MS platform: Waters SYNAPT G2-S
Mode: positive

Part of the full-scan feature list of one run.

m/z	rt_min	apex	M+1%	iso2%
268.899	1.43	3.5e2	-	-
151.916	1.43	2.7e2	-	-
101.961	1.43	1.7e2	-	-
279.852	1.43	9.2e1	-	-
179.982	1.44	2.1e2	-	-
189.924	1.44	1.4e2	-	-
291.849	1.44	1.1e2	-	-
168.913	1.44	8.6e1	-	-
139.982	1.46	6.3e2	-	-
102.009	1.46	3.5e2	-	-
218.857	1.46	1.6e2	-	-
145.948	1.46	1.2e2	-	-
167.910	1.49	3.8e2	-	-
219.926	1.49	2.0e2	-	-
217.848	1.49	1.7e2	-	-
280.085	1.51	5.1e2	-	-
181.979	1.51	1.9e2	-	-
323.816	1.51	1.0e2	-	-
258.871	1.52	4.5e2	-	-
140.956	1.52	1.8e2	-	-
301.062	1.52	1.6e2	-	-
186.893	1.52	1.5e2	-	-
135.987	1.52	9.1e1	-	-
181.920	1.54	6.6e1	-	-
142.955	1.55	3.3e2	-	-
141.977	1.55	3.3e2	-	-
149.017	1.55	2.4e2	-	-
158.968	1.55	2.0e2	-	-
96.968	1.55	2.0e2	-	-
234.923	1.57	2.0e2	-	-
120.006	1.57	1.7e2	-	-
259.880	1.57	1.6e2	-	-
117.955	1.57	1.1e2	-	-
230.880	1.58	7.4e2	-	-
248.853	1.58	2.0e2	-	-
247.883	1.58	2.0e2	-	-
125.981	1.58	1.6e2	-	-
118.082	1.58	1.5e2	-	-
177.119	1.58	1.3e2	-	-
186.917	1.58	1.1e2	-	-
154.984	1.58	1.0e2	-	-
140.967	1.59	2.3e2	-	-
187.915	1.59	1.9e2	-	-
258.876	1.60	4.8e2	-	-
95.970	1.60	3.3e2	-	-
184.877	1.60	2.1e2	-	-
165.907	1.60	1.8e2	-	-
183.924	1.60	1.0e2	-	-
117.930	1.62	4.3e2	-	-
111.087	1.62	1.6e2	-	-
192.924	1.62	1.1e2	-	-
210.924	1.63	2.1e2	-	-
189.929	1.63	1.8e2	-	-
110.004	1.63	1.5e2	-	-
88.979	1.63	1.4e2	-	-
241.874	1.65	5.9e2	-	-
156.956	1.65	4.6e2	-	-
100.953	1.65	3.6e2	-	-
114.963	1.65	3.4e2	-	-
218.918	1.65	2.9e2	-	-
133.920	1.65	1.6e2	-	-
191.910	1.65	1.6e2	-	-
199.171	1.65	1.4e2	-	-
276.894	1.65	1.2e2	-	-
291.853	1.65	7.9e1	-	-
151.917	1.66	1.9e2	-	-
133.059	1.66	1.2e2	-	-
234.854	1.66	7.6e1	-	-
186.949	1.70	1.5e2	-	-
92.963	1.70	9.9e1	-	-
185.884	1.70	7.1e1	-	-
181.979	1.71	1.7e2	-	-
347.800	1.71	1.7e2	-	-
171.140	1.71	1.7e2	-	-
209.972	1.71	1.3e2	-	-
290.847	1.71	1.1e2	-	-
194.110	1.73	3.6e2	-	-
192.931	1.73	2.0e2	-	-
295.824	1.73	1.8e2	-	-
185.914	1.73	1.6e2	-	-
309.923	1.73	1.0e2	-	-
137.959	1.74	3.5e2	-	-
115.959	1.74	2.3e2	-	-
155.968	1.74	2.2e2	-	-
195.921	1.74	1.4e2	-	-
145.030	1.76	1.8e2	-	-
142.958	1.76	1.6e2	-	-
218.858	1.76	1.5e2	-	-
122.055	1.76	1.4e2	-	-
173.861	1.76	1.0e2	-	-
98.968	1.77	3.6e2	-	-
100.928	1.77	3.5e2	-	-
197.893	1.77	1.9e2	-	-
219.928	1.77	1.9e2	-	-
173.071	1.78	2.7e2	-	-
124.951	1.78	2.3e2	-	-
140.989	1.78	1.3e2	-	-
136.926	1.80	6.5e2	-	-
182.954	1.80	2.9e2	-	-
156.036	1.80	2.8e2	-	-
244.857	1.80	2.4e2	-	-
616.629	1.80	2.3e2	-	-
114.944	1.80	1.9e2	-	-
112.963	1.80	1.2e2	-	-
110.006	1.80	1.1e2	-	-
279.851	1.80	1.1e2	-	-
165.904	1.81	2.2e2	-	-
70.939	1.81	1.5e2	-	-
125.981	1.81	1.4e2	-	-
302.807	1.81	1.1e2	-	-
282.851	1.81	1.1e2	-	-
223.898	1.83	2.4e2	-	-
392.798	1.83	1.5e2	-	-
247.874	1.83	1.5e2	-	-
114.957	1.83	1.1e2	-	-
186.913	1.83	9.6e1	-	-
150.910	1.83	9.1e1	-	-
229.851	1.84	1.2e2	-	-
181.918	1.84	1.1e2	-	-
191.926	1.85	3.0e2	-	-
193.899	1.85	2.4e2	-	-
260.879	1.86	1.8e2	-	-
143.954	1.86	1.8e2	-	-
156.882	1.86	1.5e2	-	-
303.871	1.86	1.1e2	-	-
347.803	1.90	2.1e2	-	-
138.966	1.92	2.5e2	-	-
98.966	1.92	2.5e2	-	-
151.916	1.92	2.2e2	-	-
184.917	1.92	1.5e2	-	-
275.866	1.92	1.2e2	-	-
218.920	1.93	2.9e2	-	-
140.955	1.93	2.4e2	-	-
208.934	1.94	3.3e2	-	-
625.109	1.94	1.2e2	-	-
253.845	1.94	1.2e2	-	-
194.945	1.94	1.2e2	-	-
186.894	1.94	1.0e2	-	-
194.901	1.94	1.0e2	-	-
173.924	1.94	9.4e1	-	-
158.955	1.96	6.3e2	-	-
318.777	1.96	1.7e2	-	-
191.134	1.96	1.5e2	-	-
243.875	1.96	1.3e2	-	-
199.171	1.96	1.2e2	-	-
268.899	1.97	2.6e2	-	-
209.972	1.97	1.3e2	-	-
90.972	1.97	1.2e2	-	-
173.864	1.97	1.0e2	-	-
118.081	1.99	2.2e2	-	-
134.937	1.99	2.1e2	-	-
165.905	1.99	1.9e2	-	-
125.982	1.99	1.4e2	-	-
279.851	1.99	1.1e2	-	-
178.901	1.99	8.6e1	-	-
191.932	2.00	6.3e2	-	-
137.959	2.00	3.5e2	-	-
95.969	2.00	3.3e2	-	-
145.925	2.00	1.8e2	-	-
121.967	2.00	1.7e2	-	-
348.057	2.00	1.5e2	-	-
280.860	2.00	1.5e2	-	-
133.922	2.00	1.2e2	-	-
214.908	2.02	3.2e2	-	-
219.925	2.02	2.9e2	-	-
296.892	2.02	1.6e2	-	-
177.952	2.02	1.6e2	-	-
114.961	2.03	3.2e2	-	-
166.951	2.03	1.5e2	-	-
202.886	2.03	1.3e2	-	-
262.849	2.05	2.1e2	-	-
301.062	2.05	2.0e2	-	-
275.876	2.05	1.6e2	-	-
168.947	2.05	1.4e2	-	-
192.930	2.05	1.1e2	-	-
113.935	2.05	9.9e1	-	-
185.880	2.05	8.0e1	-	-
184.877	2.06	2.4e2	-	-
179.983	2.06	1.6e2	-	-
114.966	2.06	1.6e2	-	-
206.906	2.08	1.5e2	-	-
223.898	2.11	2.5e2	-	-
152.897	2.11	2.3e2	-	-
210.925	2.11	1.8e2	-	-
187.916	2.11	1.3e2	-	-
199.174	2.11	1.0e2	-	-
89.937	2.13	6.6e2	-	-
141.977	2.13	2.0e2	-	-
101.960	2.13	1.9e2	-	-
160.959	2.13	1.8e2	-	-
191.136	2.13	1.7e2	-	-
263.854	2.13	1.7e2	-	-
150.908	2.13	1.6e2	-	-
195.923	2.14	1.5e2	-	-
145.029	2.14	1.5e2	-	-
96.970	2.14	1.3e2	-	-
185.916	2.15	2.0e2	-	-
138.947	2.15	1.4e2	-	-
78.981	2.15	1.2e2	-	-
271.895	2.15	1.0e2	-	-
165.976	2.15	9.8e1	-	-
183.105	2.16	2.4e2	-	-
155.967	2.16	2.3e2	-	-
181.917	2.16	1.2e2	-	-
197.893	2.16	1.2e2	-	-
229.131	2.16	1.1e2	-	-
253.847	2.16	9.1e1	-	-
218.918	2.17	3.7e2	-	-
307.847	2.17	2.2e2	-	-
196.904	2.17	1.9e2	-	-
128.965	2.17	1.1e2	-	-
144.986	2.17	9.4e1	-	-
115.975	2.17	8.5e1	-	-
190.925	2.19	6.6e2	-	-
177.949	2.19	2.0e2	-	-
197.977	2.19	1.6e2	-	-
177.120	2.19	1.3e2	-	-
105.030	2.19	1.3e2	-	-
186.893	2.19	1.1e2	-	-
296.892	2.19	1.0e2	-	-
260.879	2.19	8.7e1	-	-
186.949	2.20	2.1e2	-	-
161.008	2.20	1.6e2	-	-
183.924	2.20	1.1e2	-	-
186.919	2.20	8.3e1	-	-
241.873	2.21	5.1e2	-	-
108.958	2.21	2.7e2	-	-
179.966	2.21	1.2e2	-	-
111.086	2.21	9.0e1	-	-
217.849	2.23	2.8e2	-	-
301.064	2.23	1.4e2	-	-
152.051	2.23	1.3e2	-	-
179.056	2.24	1.5e2	-	-
176.977	2.24	1.4e2	-	-
199.171	2.24	1.3e2	-	-
209.973	2.24	1.3e2	-	-
218.922	2.24	1.1e2	-	-
207.976	2.24	1.0e2	-	-
323.816	2.24	9.9e1	-	-
88.978	2.24	8.3e1	-	-
137.983	2.26	6.7e2	-	-
131.924	2.26	2.7e2	-	-
169.899	2.26	2.7e2	-	-
138.958	2.26	2.2e2	-	-
113.936	2.26	1.6e2	-	-
120.007	2.29	1.4e2	-	-
191.930	2.32	5.4e2	-	-
189.927	2.32	1.2e2	-	-
347.806	2.32	1.2e2	-	-
168.949	2.32	8.8e1	-	-
183.966	2.32	5.0e1	-	-
109.965	2.33	1.5e2	-	-
194.924	2.33	7.9e1	-	-
175.912	2.35	3.1e2	-	-
78.982	2.35	1.8e2	-	-
92.963	2.35	1.6e2	-	-
243.879	2.35	1.4e2	-	-
149.901	2.35	1.0e2	-	-
139.982	2.36	6.4e2	-	-
166.953	2.36	3.6e2	-	-
109.956	2.36	9.2e1	-	-
131.077	2.36	8.6e1	-	-
262.849	2.38	2.0e2	-	-
248.852	2.38	1.9e2	-	-
275.877	2.38	1.4e2	-	-
121.967	2.40	1.6e2	-	-
163.032	2.40	9.1e1	-	-
194.945	2.40	8.7e1	-	-
178.124	2.40	6.0e1	-	-
100.928	2.41	3.2e2	-	-
158.967	2.41	1.9e2	-	-
244.854	2.41	1.8e2	-	-
125.981	2.41	1.4e2	-	-
200.137	2.41	1.4e2	-	-
408.772	2.41	1.3e2	-	-
624.104	2.41	7.7e1	-	-
103.952	2.41	7.7e1	-	-
331.816	2.41	7.4e1	-	-
141.978	2.42	3.2e2	-	-
183.104	2.42	2.4e2	-	-
181.979	2.42	1.4e2	-	-
185.917	2.42	1.4e2	-	-
138.966	2.42	1.3e2	-	-
93.970	2.42	1.0e2	-	-
118.081	2.44	2.8e2	-	-
208.901	2.44	2.0e2	-	-
161.089	2.44	1.1e2	-	-
218.860	2.45	3.2e2	-	-
155.968	2.45	2.2e2	-	-
96.968	2.45	1.7e2	-	-
219.889	2.45	1.4e2	-	-
90.974	2.47	1.9e2	-	-
193.899	2.47	1.4e2	-	-
159.959	2.47	9.8e1	-	-
112.962	2.47	9.8e1	-	-
78.995	2.47	6.6e1	-	-
210.925	2.48	2.4e2	-	-
152.897	2.48	2.1e2	-	-
150.909	2.48	1.4e2	-	-
229.850	2.48	1.3e2	-	-
116.970	2.50	3.0e2	-	-
173.071	2.50	2.3e2	-	-
139.977	2.50	2.1e2	-	-
94.962	2.53	2.0e2	-	-
177.949	2.53	1.5e2	-	-
202.887	2.53	8.9e1	-	-
158.967	2.55	2.1e2	-	-
275.878	2.55	1.8e2	-	-
130.002	2.55	1.6e2	-	-
105.030	2.55	1.5e2	-	-
217.854	2.55	1.4e2	-	-
184.917	2.55	1.0e2	-	-
99.965	2.56	3.6e2	-	-
115.959	2.56	2.9e2	-	-
223.898	2.56	2.6e2	-	-
236.929	2.56	2.5e2	-	-
70.939	2.56	1.4e2	-	-
199.175	2.56	1.3e2	-	-
154.961	2.56	1.2e2	-	-
166.956	2.56	1.2e2	-	-
171.141	2.58	3.4e2	-	-
209.972	2.58	1.7e2	-	-
145.029	2.58	1.4e2	-	-
296.895	2.58	7.5e1	-	-
187.916	2.59	1.7e2	-	-
302.806	2.59	1.5e2	-	-
114.979	2.59	1.4e2	-	-
186.916	2.59	1.1e2	-	-
195.922	2.61	1.9e2	-	-
114.943	2.61	1.7e2	-	-
189.927	2.61	1.4e2	-	-
347.801	2.61	1.4e2	-	-
128.966	2.61	9.8e1	-	-
260.876	2.61	8.5e1	-	-
218.918	2.62	3.3e2	-	-
139.959	2.62	3.0e2	-	-
184.880	2.62	1.5e2	-	-
91.051	2.62	1.1e2	-	-
197.895	2.62	1.1e2	-	-
131.945	2.62	8.8e1	-	-
110.004	2.62	7.8e1	-	-
230.880	2.63	5.7e2	-	-
138.966	2.63	2.3e2	-	-
142.954	2.63	1.7e2	-	-
133.922	2.63	1.1e2	-	-
103.951	2.63	1.1e2	-	-
429.222	2.63	1.1e2	-	-
149.017	2.64	2.9e2	-	-
194.111	2.64	2.7e2	-	-
156.036	2.64	2.5e2	-	-
88.978	2.64	1.6e2	-	-
192.151	2.64	1.2e2	-	-
157.996	2.64	7.5e1	-	-
616.622	2.66	1.4e2	-	-
429.215	2.66	7.0e1	-	-
117.930	2.67	4.0e2	-	-
191.135	2.67	1.3e2	-	-
202.886	2.67	1.0e2	-	-
95.970	2.69	3.1e2	-	-
201.856	2.69	2.1e2	-	-
152.050	2.69	1.5e2	-	-
181.918	2.69	1.4e2	-	-
234.854	2.69	1.4e2	-	-
318.779	2.69	1.1e2	-	-
217.854	2.69	1.1e2	-	-
287.875	2.69	6.8e1	-	-
114.958	2.70	2.2e2	-	-
140.955	2.70	2.2e2	-	-
179.982	2.70	1.4e2	-	-
169.900	2.74	3.4e2	-	-
247.878	2.74	1.8e2	-	-
295.825	2.74	1.2e2	-	-
214.881	2.74	1.0e2	-	-
267.891	2.74	9.8e1	-	-
156.955	2.75	5.6e2	-	-
194.926	2.75	1.8e2	-	-
413.249	2.75	1.6e2	-	-
218.920	2.75	1.6e2	-	-
192.926	2.75	1.6e2	-	-
112.046	2.75	9.1e1	-	-
101.961	2.77	1.8e2	-	-
363.773	2.77	1.5e2	-	-
190.925	2.78	6.7e2	-	-
208.935	2.78	2.2e2	-	-
115.960	2.78	2.2e2	-	-
156.883	2.78	9.1e1	-	-
142.957	2.79	1.9e2	-	-
347.804	2.79	1.0e2	-	-
152.896	2.79	8.7e1	-	-
111.963	2.81	4.1e2	-	-
98.966	2.81	2.1e2	-	-
262.850	2.81	1.5e2	-	-
93.971	2.81	1.1e2	-	-
179.986	2.81	9.6e1	-	-
182.954	2.82	2.7e2	-	-
301.062	2.82	2.5e2	-	-
145.029	2.82	1.8e2	-	-
232.879	2.82	1.1e2	-	-
177.119	2.84	3.4e2	-	-
268.899	2.84	3.2e2	-	-
